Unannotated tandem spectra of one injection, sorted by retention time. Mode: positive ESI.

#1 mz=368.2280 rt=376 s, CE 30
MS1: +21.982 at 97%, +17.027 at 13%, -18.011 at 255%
70.4744 / 815; 94.3646 / 948; 112.4165 / 990; 115.7541 / 906; 124.7623 / 999

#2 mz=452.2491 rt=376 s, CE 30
59.0603 / 999; 89.0598 / 826; 97.0647 / 542; 159.1266 / 625; 247.2141 / 583; 398.9826 / 579

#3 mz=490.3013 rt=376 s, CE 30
59.0604 / 999; 73.9035 / 264; 88.1119 / 864; 222.0559 / 260; 341.0835 / 257; 384.3719 / 316; 477.4763 / 378

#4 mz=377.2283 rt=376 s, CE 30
59.0605 / 999; 145.9971 / 147; 260.1233 / 150; 277.7142 / 162

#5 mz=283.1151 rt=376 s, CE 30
55.0560 / 528; 83.1285 / 621; 85.3010 / 540; 283.1154 / 999

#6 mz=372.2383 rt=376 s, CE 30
59.0602 / 586; 88.1122 / 999; 204.7992 / 365; 327.6649 / 375

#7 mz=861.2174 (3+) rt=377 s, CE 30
184.0723 / 167; 184.1700 / 262; 202.1080 / 240; 216.1239 / 326; 284.6840 / 164; 285.1848 / 229; 302.1975 / 130; 367.2621 / 117;
375.7665 / 164; 426.2757 / 122; 436.3817 / 131; 476.3173 / 151; 485.2883 / 185; 533.3354 / 158; 568.3672 / 117; 722.8216 / 121;
789.8566 / 118; 790.1874 / 137; 861.2256 / 999; 868.5541 / 167; 1001.6448 / 114; 1142.7190 / 179

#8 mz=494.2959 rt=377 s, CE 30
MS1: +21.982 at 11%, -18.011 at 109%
59.0604 / 999; 97.0643 / 443; 162.1225 / 369; 275.0298 / 389; 456.3837 / 415

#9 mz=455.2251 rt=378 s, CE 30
51.7996 / 207; 59.0603 / 999; 62.1362 / 195; 74.1480 / 192; 184.6402 / 223; 239.0399 / 231; 312.3242 / 228; 368.5888 / 221

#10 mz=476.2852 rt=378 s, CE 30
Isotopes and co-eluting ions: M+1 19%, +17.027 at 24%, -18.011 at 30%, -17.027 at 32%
59.0605 / 999; 88.1118 / 685; 123.0802 / 650; 249.2052 / 387

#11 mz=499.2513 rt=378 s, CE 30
59.0604 / 999; 70.6053 / 406; 82.5026 / 430; 83.3675 / 416; 90.7741 / 431; 181.0840 / 508; 454.8355 / 551

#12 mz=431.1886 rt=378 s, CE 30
59.0603 / 999; 88.1125 / 377; 123.0422 / 250; 200.1211 / 218; 380.6647 / 245

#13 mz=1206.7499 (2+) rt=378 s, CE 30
166.1592 / 588; 202.1069 / 423; 216.1226 / 942; 284.1866 / 292; 285.1820 / 668; 298.2010 / 872; 367.2579 / 367; 485.2865 / 242;
499.3009 / 484; 568.3667 / 185; 581.3796 / 304; 768.4689 / 183; 782.4853 / 219; 817.0113 / 200; 851.5484 / 184; 999.6419 / 213;
1099.6876 / 208; 1100.2015 / 294; 1206.7529 / 999; 1208.2596 / 281; 1549.9459 / 195; 2116.2996 / 182

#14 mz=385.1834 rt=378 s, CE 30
88.1117 / 856; 97.0647 / 999; 104.0729 / 685; 109.0650 / 792; 123.0415 / 910; 123.0812 / 609; 158.0149 / 567; 183.0954 / 709;
364.9520 / 702

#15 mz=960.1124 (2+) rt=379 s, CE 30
166.1587 / 262; 202.1089 / 61; 284.1875 / 53; 285.1819 / 41; 367.2602 / 75; 385.2694 / 84; 485.2924 / 46; 517.3577 / 49;
567.3625 / 56; 649.9426 / 55; 650.4349 / 43; 750.5101 / 51; 759.5031 / 55; 768.4697 / 45; 792.0298 / 49; 942.1229 / 939;
942.6248 / 999; 943.1323 / 194; 1133.7357 / 51; 1700.0972 / 60; 1718.1033 / 221; 1719.0831 / 149

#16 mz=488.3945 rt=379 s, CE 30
59.0601 / 278; 88.1121 / 999; 321.1804 / 250

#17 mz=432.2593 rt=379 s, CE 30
59.0604 / 385; 88.1119 / 999; 102.1277 / 201; 192.2388 / 143

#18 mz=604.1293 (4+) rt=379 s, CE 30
216.1254 / 719; 284.6840 / 681; 379.2443 / 573; 485.8407 / 571; 487.6186 / 590; 544.6862 / 528; 550.3503 / 999; 604.1273 / 983;
699.4091 / 570; 781.6684 / 544; 927.6978 / 561; 1567.7050 / 649; 2122.2100 / 763

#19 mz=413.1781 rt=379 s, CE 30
90.0163 / 299; 223.0956 / 265; 301.1424 / 999

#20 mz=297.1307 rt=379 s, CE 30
67.1712 / 624; 297.1289 / 999

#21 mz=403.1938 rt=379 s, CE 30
59.0602 / 999; 88.1119 / 750; 104.0013 / 503; 123.0424 / 602; 159.8377 / 447

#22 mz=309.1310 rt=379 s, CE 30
71.4967 / 358; 82.3371 / 392; 156.5587 / 354; 309.1302 / 999

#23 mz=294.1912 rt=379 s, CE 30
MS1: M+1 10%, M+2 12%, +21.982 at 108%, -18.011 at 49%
51.1010 / 739; 58.8499 / 894; 62.6693 / 731; 79.2030 / 830; 90.8784 / 806; 93.4209 / 999; 101.2244 / 847; 106.1566 / 729;
207.2878 / 840

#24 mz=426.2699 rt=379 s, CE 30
64.0329 / 588; 75.8810 / 579; 84.9693 / 537; 88.1119 / 999; 91.8577 / 596

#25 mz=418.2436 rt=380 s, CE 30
74.0961 / 313; 88.1116 / 999; 176.1640 / 209; 274.3246 / 218

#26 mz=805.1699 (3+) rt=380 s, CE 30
184.0731 / 999; 202.1069 / 57; 216.1239 / 105; 285.1821 / 55; 298.2014 / 48; 733.4600 / 62; 805.1776 / 197; 982.5873 / 73

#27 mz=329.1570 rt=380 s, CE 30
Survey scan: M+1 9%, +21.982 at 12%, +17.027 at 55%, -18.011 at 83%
50.0292 / 673; 183.0636 / 800; 255.1196 / 999; 270.7618 / 753; 329.1572 / 727

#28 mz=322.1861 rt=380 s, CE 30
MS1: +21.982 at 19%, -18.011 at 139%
76.2454 / 882; 101.4055 / 917; 161.3441 / 999; 258.3358 / 880

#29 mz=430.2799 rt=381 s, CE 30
51.7250 / 232; 62.3574 / 276; 73.4657 / 300; 80.5803 / 243; 88.1119 / 999; 111.4201 / 269; 120.8065 / 278; 180.1687 / 279;
187.7020 / 374; 407.4155 / 236

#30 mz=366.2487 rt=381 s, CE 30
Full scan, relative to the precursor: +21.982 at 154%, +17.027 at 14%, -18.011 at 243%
62.7272 / 904; 74.9229 / 912; 85.9812 / 999; 123.0798 / 926; 159.2478 / 839; 196.3787 / 835; 342.6149 / 928

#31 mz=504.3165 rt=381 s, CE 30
59.0604 / 511; 74.0959 / 258; 88.1121 / 999; 102.1280 / 497

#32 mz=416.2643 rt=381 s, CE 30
74.0963 / 303; 88.1120 / 999; 102.1280 / 312; 127.0773 / 201

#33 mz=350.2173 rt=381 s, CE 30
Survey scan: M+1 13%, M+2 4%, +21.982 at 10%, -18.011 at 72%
81.0697 / 867; 81.6037 / 909; 99.8480 / 999; 116.1474 / 866; 219.3875 / 942

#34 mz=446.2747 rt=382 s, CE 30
88.1117 / 999; 88.2923 / 217; 88.3509 / 260; 102.1273 / 386; 206.1633 / 220; 216.6613 / 196

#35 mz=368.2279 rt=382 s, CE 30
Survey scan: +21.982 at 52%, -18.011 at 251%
83.0132 / 843; 83.0712 / 828; 86.0460 / 925; 120.0235 / 840; 237.2182 / 999

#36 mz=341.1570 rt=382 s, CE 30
50.7510 / 797; 58.5197 / 707; 97.0643 / 999; 168.6744 / 736; 242.9327 / 754; 341.1539 / 908

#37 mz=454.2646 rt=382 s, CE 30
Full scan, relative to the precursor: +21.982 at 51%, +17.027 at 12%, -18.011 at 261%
61.5048 / 558; 86.7162 / 610; 88.1120 / 969; 95.8411 / 546; 125.4609 / 585; 178.5415 / 999; 204.6512 / 604; 264.6068 / 697;
277.9696 / 576; 334.3344 / 570

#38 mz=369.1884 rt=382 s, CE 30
83.0635 / 665; 88.1118 / 727; 161.0481 / 580; 209.0796 / 627; 312.3562 / 607; 369.1886 / 999

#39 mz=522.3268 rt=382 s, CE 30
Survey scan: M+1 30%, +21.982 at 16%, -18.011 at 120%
69.4731 / 624; 70.6123 / 632; 72.3793 / 680; 86.8463 / 612; 88.1121 / 999; 97.0642 / 805; 129.3618 / 652; 184.6095 / 599;
229.4630 / 760; 307.7522 / 781

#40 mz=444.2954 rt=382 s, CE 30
53.9262 / 260; 74.0962 / 272; 88.1121 / 999; 99.0446 / 268; 102.1280 / 284; 123.0801 / 250; 159.0153 / 286; 169.0864 / 253;
373.8023 / 253

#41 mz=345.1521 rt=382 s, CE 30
64.8921 / 556; 88.1123 / 999; 212.8389 / 424; 266.3021 / 487

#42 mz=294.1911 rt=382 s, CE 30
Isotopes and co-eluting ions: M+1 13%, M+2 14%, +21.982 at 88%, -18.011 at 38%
58.8642 / 911; 63.2989 / 948; 69.5438 / 999; 86.9750 / 956; 97.7429 / 875; 123.0801 / 968; 204.3322 / 784

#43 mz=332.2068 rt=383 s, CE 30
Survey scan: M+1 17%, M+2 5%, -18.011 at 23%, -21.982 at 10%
72.9553 / 314; 88.1123 / 999; 169.0861 / 496; 225.9865 / 307; 237.1111 / 312

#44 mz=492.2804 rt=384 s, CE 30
59.0603 / 633; 74.0964 / 475; 88.1119 / 777; 102.1271 / 999; 275.9619 / 331

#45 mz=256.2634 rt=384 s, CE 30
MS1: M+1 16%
55.9186 / 116; 75.0324 / 120; 111.0441 / 241; 209.1125 / 106; 256.2630 / 999

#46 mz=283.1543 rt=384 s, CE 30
103.6619 / 878; 104.9924 / 999; 135.0777 / 992

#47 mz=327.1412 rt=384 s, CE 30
75.9746 / 875; 81.0702 / 999; 248.2630 / 875

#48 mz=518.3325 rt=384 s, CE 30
59.0606 / 449; 88.1119 / 999; 102.1280 / 519; 109.9656 / 403; 174.8516 / 476; 427.5176 / 440

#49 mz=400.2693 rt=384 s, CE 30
88.1120 / 999; 123.0806 / 325; 137.7623 / 353; 169.5474 / 278

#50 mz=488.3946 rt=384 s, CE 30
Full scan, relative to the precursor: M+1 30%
59.0602 / 474; 74.0963 / 429; 88.1119 / 999; 139.8640 / 287; 376.2132 / 892; 432.2756 / 471

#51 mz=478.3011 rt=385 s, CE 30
79.9484 / 85; 88.1119 / 999; 97.0651 / 89; 150.8396 / 77

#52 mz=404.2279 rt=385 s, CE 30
59.0605 / 383; 88.1121 / 999; 101.0602 / 255; 102.1274 / 225

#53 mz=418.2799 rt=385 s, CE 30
70.0923 / 278; 74.0965 / 305; 88.1119 / 999; 112.8491 / 315; 134.9367 / 283; 196.0297 / 301; 224.9637 / 311; 291.6863 / 272

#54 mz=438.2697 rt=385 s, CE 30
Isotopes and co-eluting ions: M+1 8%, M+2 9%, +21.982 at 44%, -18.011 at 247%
89.0594 / 701; 95.0855 / 434; 97.0643 / 439; 123.0805 / 567; 133.0858 / 663; 184.0702 / 443; 239.1489 / 999

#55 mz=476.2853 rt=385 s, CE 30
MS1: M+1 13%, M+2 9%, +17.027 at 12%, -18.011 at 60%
59.0604 / 652; 88.1120 / 999; 102.1276 / 439; 178.8731 / 425

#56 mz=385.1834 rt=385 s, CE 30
88.1119 / 870; 92.9867 / 519; 97.0648 / 999; 109.0645 / 816; 123.0415 / 854; 137.0965 / 584; 242.9760 / 534

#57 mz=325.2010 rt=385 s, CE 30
58.9925 / 709; 59.0877 / 568; 123.0802 / 999; 153.0916 / 773

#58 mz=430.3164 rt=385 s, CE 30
51.5336 / 220; 55.1083 / 198; 88.1120 / 999; 102.1273 / 242; 181.7128 / 230; 192.3182 / 254; 200.5534 / 221; 228.9781 / 211;
392.5344 / 215

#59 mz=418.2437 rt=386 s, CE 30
59.0602 / 436; 88.1120 / 999; 102.1276 / 412; 139.9319 / 296; 169.9559 / 294; 176.9121 / 317

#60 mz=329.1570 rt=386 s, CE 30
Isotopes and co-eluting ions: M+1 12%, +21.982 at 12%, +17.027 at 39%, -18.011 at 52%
59.0604 / 734; 70.9159 / 807; 255.1223 / 999; 329.1534 / 971

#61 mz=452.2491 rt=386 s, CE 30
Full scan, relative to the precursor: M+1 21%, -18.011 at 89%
88.1123 / 580; 89.0593 / 610; 133.0863 / 660; 239.1479 / 999

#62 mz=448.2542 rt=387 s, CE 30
88.1120 / 999; 97.0646 / 265; 181.1810 / 119; 361.1900 / 159

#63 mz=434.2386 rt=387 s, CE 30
88.1120 / 999; 97.0644 / 295; 140.1686 / 372; 391.2198 / 340

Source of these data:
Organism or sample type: Caenorhabditis elegans
Acquired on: Thermo Orbitrap ID-X Tribrid
Sample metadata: genotype: osm-8(dr170) mutant; medium: NGM plates with OP50, 51 mM NaCl; time: day 1 adult; material: whole worms (day 1 adults); method: positive mode lipidomics, C18; sample source: C.Elegans tissue
Data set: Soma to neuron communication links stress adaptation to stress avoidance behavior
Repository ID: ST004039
